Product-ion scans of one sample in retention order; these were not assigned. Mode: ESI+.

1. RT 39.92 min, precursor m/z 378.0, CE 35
m/z | 相対強度 (%)
:--- | :---
310.9 | 14
309.9 | 100
309.1 | 20
307.9 | 5

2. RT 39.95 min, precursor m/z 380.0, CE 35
m/z | 相対強度 (%)
:--- | :---
313.0 | 11
312.0 | 100
311.0 | 43
310.0 | 20

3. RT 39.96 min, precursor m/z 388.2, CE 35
m/z | 相対強度 (%)
:--- | :---
372.2 | 3
371.1 | 16
354.0 | 2
352.8 | 22
347.1 | 3
336.0 | 14
335.0 | 100
317.1 | 12
266.0 | 6
250.1 | 3
248.9 | 23
248.2 | 8
232.0 | 5
231.0 | 59
214.1 | 6
213.1 | 25
201.1 | 2
189.1 | 5
144.9 | 3
127.1 | 10

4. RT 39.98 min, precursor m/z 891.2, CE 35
m/z | 相対強度 (%)
:--- | :---
672.1 | 4
458.0 | 10
457.0 | 100

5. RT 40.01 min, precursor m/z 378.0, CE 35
m/z | 相対強度 (%)
:--- | :---
311.1 | 12
310.0 | 100
309.2 | 27
307.9 | 5

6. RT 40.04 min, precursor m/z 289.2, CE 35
m/z | 相対強度 (%)
:--- | :---
271.9 | 4
271.0 | 42
254.0 | 9
253.0 | 100
249.1 | 4
235.0 | 10

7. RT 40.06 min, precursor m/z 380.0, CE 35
m/z | 相対強度 (%)
:--- | :---
313.0 | 12
312.0 | 100
311.0 | 42
310.0 | 21

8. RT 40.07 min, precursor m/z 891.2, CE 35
m/z | 相対強度 (%)
:--- | :---
672.1 | 3
458.0 | 11
457.1 | 100

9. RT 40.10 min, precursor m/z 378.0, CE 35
m/z | 相対強度 (%)
:--- | :---
311.0 | 13
310.0 | 100
309.2 | 24
308.0 | 4

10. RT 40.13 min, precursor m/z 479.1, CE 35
m/z | 相対強度 (%)
:--- | :---
437.9 | 8
333.1 | 100
317.2 | 4

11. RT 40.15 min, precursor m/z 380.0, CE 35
m/z | 相対強度 (%)
:--- | :---
312.9 | 12
311.9 | 100
310.9 | 43
309.9 | 28

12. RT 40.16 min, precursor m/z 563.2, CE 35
m/z | 相対強度 (%)
:--- | :---
474.7 | 3
417.9 | 2
416.9 | 100
271.2 | 6

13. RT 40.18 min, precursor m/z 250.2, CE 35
m/z | 相対強度 (%)
:--- | :---
231.0 | 6
175.0 | 7
174.1 | 10
173.0 | 100
117.0 | 12
116.0 | 3
115.0 | 34
101.0 | 5

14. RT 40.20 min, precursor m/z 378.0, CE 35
m/z | 相対強度 (%)
:--- | :---
311.0 | 13
309.9 | 100
309.1 | 20
307.9 | 4

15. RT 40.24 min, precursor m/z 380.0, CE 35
m/z | 相対強度 (%)
:--- | :---
312.9 | 13
312.0 | 100
311.0 | 36
310.1 | 30

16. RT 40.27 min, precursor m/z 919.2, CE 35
m/z | 相対強度 (%)
:--- | :---
471.1 | 100

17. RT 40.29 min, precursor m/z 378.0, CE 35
m/z | 相対強度 (%)
:--- | :---
310.9 | 12
309.9 | 100
309.1 | 25
308.0 | 5

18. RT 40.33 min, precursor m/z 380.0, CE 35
m/z | 相対強度 (%)
:--- | :---
312.9 | 12
311.9 | 100
311.0 | 41
310.0 | 14

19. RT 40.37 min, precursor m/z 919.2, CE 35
m/z | 相対強度 (%)
:--- | :---
693.0 | 5
471.1 | 100

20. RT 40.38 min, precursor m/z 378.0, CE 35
m/z | 相対強度 (%)
:--- | :---
310.9 | 12
310.0 | 100
309.2 | 26
308.0 | 5

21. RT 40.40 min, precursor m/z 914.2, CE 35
m/z | 相対強度 (%)
:--- | :---
896.2 | 37
895.2 | 39
894.1 | 43
877.8 | 30
877.0 | 12
870.2 | 19
869.6 | 20
854.6 | 12
835.4 | 13
828.8 | 13
752.2 | 24
751.2 | 30
750.1 | 35
739.3 | 17
738.3 | 23
737.3 | 100
736.4 | 13
719.1 | 13
717.2 | 11
693.4 | 38
689.5 | 11
489.3 | 20

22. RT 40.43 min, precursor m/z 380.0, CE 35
m/z | 相対強度 (%)
:--- | :---
313.0 | 13
311.9 | 100
310.9 | 43
309.9 | 12

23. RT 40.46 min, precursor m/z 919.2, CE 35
m/z | 相対強度 (%)
:--- | :---
693.1 | 3
471.1 | 100

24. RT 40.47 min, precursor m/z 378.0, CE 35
m/z | 相対強度 (%)
:--- | :---
310.9 | 13
310.0 | 100
309.2 | 27
308.2 | 5

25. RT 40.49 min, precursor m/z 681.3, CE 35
m/z | 相対強度 (%)
:--- | :---
666.8 | 11
665.9 | 43
664.2 | 29
663.2 | 100
662.4 | 60
661.5 | 28
657.3 | 12
649.3 | 19
648.3 | 10
645.0 | 40
631.2 | 16
556.2 | 12
548.1 | 16
547.0 | 28
524.1 | 27
519.2 | 16
518.1 | 11
503.3 | 13
424.5 | 11
299.1 | 12
287.2 | 11
221.0 | 13

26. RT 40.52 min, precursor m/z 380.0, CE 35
m/z | 相対強度 (%)
:--- | :---
312.9 | 12
311.9 | 100
310.9 | 41
309.9 | 18

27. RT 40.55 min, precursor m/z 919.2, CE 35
m/z | 相対強度 (%)
:--- | :---
471.1 | 100

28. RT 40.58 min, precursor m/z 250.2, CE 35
m/z | 相対強度 (%)
:--- | :---
231.0 | 4
175.0 | 8
174.0 | 11
173.0 | 100
117.0 | 11
115.0 | 32
101.1 | 5

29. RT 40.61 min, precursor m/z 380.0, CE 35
m/z | 相対強度 (%)
:--- | :---
312.9 | 12
311.9 | 100
311.0 | 40
310.0 | 39

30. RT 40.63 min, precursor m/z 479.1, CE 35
m/z | 相対強度 (%)
:--- | :---
438.0 | 3
318.1 | 4
317.2 | 100

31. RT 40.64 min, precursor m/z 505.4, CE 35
m/z | 相対強度 (%)
:--- | :---
495.8 | 12
495.0 | 16
490.6 | 32
488.2 | 21
487.1 | 55
486.1 | 100
478.8 | 28
461.3 | 12
460.4 | 17
459.2 | 35
457.9 | 21
440.2 | 13
432.1 | 14
431.2 | 31
416.1 | 15
401.1 | 15
343.1 | 19
341.8 | 23
329.0 | 36
328.0 | 12
317.1 | 17
271.3 | 29

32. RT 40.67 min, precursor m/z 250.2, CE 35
m/z | 相対強度 (%)
:--- | :---
231.0 | 4
175.0 | 8
174.1 | 12
173.0 | 100
117.0 | 11
116.0 | 3
114.9 | 31
101.1 | 6

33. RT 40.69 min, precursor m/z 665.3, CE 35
m/z | 相対強度 (%)
:--- | :---
648.2 | 3
647.1 | 100
633.1 | 3
629.2 | 2
615.2 | 10

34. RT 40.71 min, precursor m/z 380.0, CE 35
m/z | 相対強度 (%)
:--- | :---
312.9 | 11
311.9 | 100
311.0 | 43
310.0 | 18

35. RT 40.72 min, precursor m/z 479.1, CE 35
m/z | 相対強度 (%)
:--- | :---
437.9 | 2
318.2 | 5
317.1 | 100

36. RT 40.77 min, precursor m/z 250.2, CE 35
m/z | 相対強度 (%)
:--- | :---
231.0 | 6
175.0 | 8
174.0 | 10
173.0 | 100
117.1 | 13
116.0 | 2
115.0 | 32
101.1 | 6

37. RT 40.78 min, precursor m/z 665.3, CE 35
m/z | 相対強度 (%)
:--- | :---
648.1 | 4
647.1 | 100
633.0 | 2
629.1 | 6
615.2 | 10
337.0 | 2
319.1 | 2

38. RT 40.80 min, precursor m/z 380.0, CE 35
m/z | 相対強度 (%)
:--- | :---
312.9 | 12
311.9 | 100
311.0 | 45
310.0 | 19

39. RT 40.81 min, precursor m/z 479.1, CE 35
m/z | 相対強度 (%)
:--- | :---
438.0 | 11
317.1 | 100

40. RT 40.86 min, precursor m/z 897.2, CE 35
m/z | 相対強度 (%)
:--- | :---
879.7 | 40
878.9 | 29
878.3 | 89
877.3 | 76
867.8 | 42
860.3 | 29
854.2 | 30
851.3 | 53
841.6 | 42
825.3 | 43
808.5 | 36
750.9 | 50
749.7 | 34
734.4 | 49
733.3 | 100
732.5 | 45
731.1 | 30
722.6 | 33
721.3 | 56
672.9 | 33
619.5 | 28
464.2 | 57

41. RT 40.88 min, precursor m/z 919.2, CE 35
m/z | 相対強度 (%)
:--- | :---
693.6 | 3
692.9 | 6
692.3 | 3
471.1 | 100
325.0 | 4

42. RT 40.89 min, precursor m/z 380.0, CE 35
m/z | 相対強度 (%)
:--- | :---
313.0 | 13
312.0 | 100
311.0 | 45
310.0 | 15

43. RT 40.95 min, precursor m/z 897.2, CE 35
m/z | 相対強度 (%)
:--- | :---
880.5 | 45
879.2 | 81
878.1 | 66
877.2 | 92
863.2 | 23
852.4 | 24
851.4 | 55
848.9 | 31
831.0 | 23
793.6 | 30
750.9 | 38
749.9 | 49
749.0 | 61
735.1 | 100
734.3 | 64
733.1 | 44
731.4 | 29
721.4 | 48
665.2 | 24
649.3 | 26
571.1 | 24
449.3 | 31

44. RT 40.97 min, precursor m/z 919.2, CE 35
m/z | 相対強度 (%)
:--- | :---
693.7 | 4
693.0 | 7
692.3 | 3
471.1 | 100
325.1 | 4
303.2 | 2

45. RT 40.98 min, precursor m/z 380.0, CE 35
m/z | 相対強度 (%)
:--- | :---
313.0 | 13
311.9 | 100
311.0 | 45
310.0 | 17

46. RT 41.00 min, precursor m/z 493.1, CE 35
m/z | 相対強度 (%)
:--- | :---
332.1 | 15
331.1 | 100

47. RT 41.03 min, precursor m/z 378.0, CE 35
m/z | 相対強度 (%)
:--- | :---
311.0 | 13
310.0 | 100
309.2 | 24
308.0 | 4

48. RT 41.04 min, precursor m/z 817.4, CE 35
m/z | 相対強度 (%)
:--- | :---
801.2 | 33
800.2 | 100
799.3 | 49
790.4 | 9
789.3 | 24
773.3 | 13
772.3 | 23
748.2 | 13
730.2 | 5
720.3 | 10
706.3 | 6
689.3 | 10
688.2 | 6
687.1 | 9
636.3 | 6
619.4 | 8
609.2 | 6
508.2 | 13
428.1 | 9
396.2 | 5
395.1 | 25
300.2 | 5

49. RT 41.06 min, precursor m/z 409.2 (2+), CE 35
m/z | 相対強度 (%)
:--- | :---
707.4 | 3
706.3 | 5
691.3 | 3
690.2 | 10
689.3 | 23
688.6 | 6
687.1 | 5
576.2 | 3
400.8 | 8
400.0 | 19
396.2 | 3
395.4 | 32
392.2 | 8
391.5 | 4
387.8 | 9
386.8 | 100
353.7 | 30
345.1 | 6
332.3 | 4
331.4 | 49
300.9 | 4
129.1 | 3

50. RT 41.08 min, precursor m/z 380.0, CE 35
m/z | 相対強度 (%)
:--- | :---
313.0 | 13
311.9 | 100
310.9 | 41
309.9 | 17

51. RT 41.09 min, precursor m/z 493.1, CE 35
m/z | 相対強度 (%)
:--- | :---
332.2 | 15
331.2 | 100

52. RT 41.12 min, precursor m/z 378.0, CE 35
m/z | 相対強度 (%)
:--- | :---
311.0 | 14
310.0 | 100
309.2 | 28
308.0 | 6

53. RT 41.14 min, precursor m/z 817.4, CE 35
m/z | 相対強度 (%)
:--- | :---
801.4 | 32
800.3 | 100
799.3 | 48
790.4 | 9
789.3 | 21
782.3 | 6
773.3 | 10
772.3 | 20
748.4 | 11
720.3 | 8
706.2 | 8
690.4 | 6
689.4 | 8
687.1 | 11
636.2 | 9
508.3 | 13
428.2 | 8
396.1 | 5
395.1 | 29
390.2 | 5
310.2 | 6
300.1 | 5

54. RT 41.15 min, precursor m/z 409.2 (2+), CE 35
m/z | 相対強度 (%)
:--- | :---
706.3 | 5
691.3 | 4
690.4 | 11
689.3 | 25
688.2 | 3
687.1 | 5
576.3 | 2
400.3 | 22
396.2 | 4
395.4 | 35
392.3 | 11
391.6 | 5
387.8 | 6
386.9 | 100
386.2 | 11
354.8 | 4
353.8 | 34
345.1 | 8
341.9 | 2
332.4 | 3
331.4 | 52
129.0 | 4

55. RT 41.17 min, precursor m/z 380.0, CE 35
m/z | 相対強度 (%)
:--- | :---
312.9 | 11
312.0 | 100
311.0 | 44
309.9 | 18

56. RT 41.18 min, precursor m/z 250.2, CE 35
m/z | 相対強度 (%)
:--- | :---
230.9 | 4
175.0 | 7
174.0 | 10
173.1 | 100
117.0 | 13
116.0 | 3
115.0 | 31
101.1 | 5

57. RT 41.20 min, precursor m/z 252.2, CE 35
m/z | 相対強度 (%)
:--- | :---
235.2 | 2
233.1 | 4
211.2 | 2
208.1 | 5
207.1 | 100
195.1 | 4
175.0 | 10
174.0 | 3
172.9 | 3

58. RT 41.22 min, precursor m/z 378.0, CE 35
m/z | 相対強度 (%)
:--- | :---
310.9 | 13
309.9 | 100
309.1 | 19
308.2 | 8

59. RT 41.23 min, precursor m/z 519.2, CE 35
m/z | 相対強度 (%)
:--- | :---
501.0 | 100
483.1 | 35
465.2 | 2
427.0 | 9
409.2 | 6
342.9 | 81
325.2 | 69
251.2 | 13
250.5 | 3
233.1 | 7
215.1 | 3

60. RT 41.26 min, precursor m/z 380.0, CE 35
m/z | 相対強度 (%)
:--- | :---
313.0 | 10
311.9 | 100
310.9 | 42
309.9 | 15

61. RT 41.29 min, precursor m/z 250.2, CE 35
m/z | 相対強度 (%)
:--- | :---
231.0 | 5
175.0 | 8
174.0 | 9
173.0 | 100
117.1 | 11
116.0 | 3
115.0 | 28
101.0 | 6

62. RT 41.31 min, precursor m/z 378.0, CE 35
m/z | 相対強度 (%)
:--- | :---
311.0 | 14
309.9 | 100
309.1 | 24
308.0 | 5

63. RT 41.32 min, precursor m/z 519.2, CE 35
m/z | 相対強度 (%)
:--- | :---
503.1 | 3
502.0 | 3
501.0 | 100
483.1 | 35
426.9 | 8
409.1 | 4
355.4 | 4
342.9 | 77
325.1 | 78
307.2 | 3
268.9 | 3
251.1 | 11
233.1 | 7
215.2 | 2
205.1 | 2

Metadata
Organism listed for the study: Lotus japonicus
Acquired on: LTQ-FT (Thermo Fisher Scientific)
Sample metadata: tissue: flower; organism: Lotus japonicus; ecotype: B-129
Title: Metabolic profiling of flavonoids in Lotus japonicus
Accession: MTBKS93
